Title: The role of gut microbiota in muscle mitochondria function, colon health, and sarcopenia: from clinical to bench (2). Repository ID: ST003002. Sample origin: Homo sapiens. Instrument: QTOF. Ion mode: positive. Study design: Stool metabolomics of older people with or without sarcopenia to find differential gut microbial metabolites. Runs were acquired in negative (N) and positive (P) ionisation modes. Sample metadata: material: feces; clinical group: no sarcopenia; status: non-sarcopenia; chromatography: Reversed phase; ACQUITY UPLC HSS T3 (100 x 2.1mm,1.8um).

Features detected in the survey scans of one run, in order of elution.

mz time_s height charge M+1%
925.0 18 2.8e2 - -
960.0 24 2.8e2 - -
159.0 25 3.1e2 - -
925.0 30 2.5e2 - -
112.9 41 1.5e3 - -
285.9 41 1.4e3 - -
280.9 41 1.2e3 - -
280.0 41 8.9e2 - -
114.9 41 8.5e2 - -
369.9 41 7.1e2 - -
458.9 41 7.0e2 - -
378.9 42 1.8e3 - -
474.9 42 1.4e3 - -
237.9 42 1.1e3 - -
300.9 42 9.4e2 - -
365.9 42 8.9e2 - -
84.9 42 4.3e2 - -
141.9 42 4.1e2 - -
572.9 42 9.0e2 - -
496.9 42 8.1e2 - -
398.9 42 7.9e2 - -
594.9 42 6.1e2 - -
612.8 42 6.1e2 - -
476.9 42 5.9e2 - -
670.9 42 4.5e2 - -
308.9 42 3.8e2 - -
530.8 43 1.5e3 - -
628.8 43 1.2e3 1 40
416.9 43 8.9e2 - -
514.9 43 7.9e2 - -
432.9 43 6.7e2 - -
419.0 43 6.0e2 - -
574.9 43 4.5e2 - -
225.0 43 4.5e2 - -
336.9 43 3.7e2 - -
321.0 44 6.4e2 - -
257.1 44 5.5e2 - -
209.0 44 4.8e2 - -
224.0 45 5.3e2 - -
263.0 45 3.1e2 - -
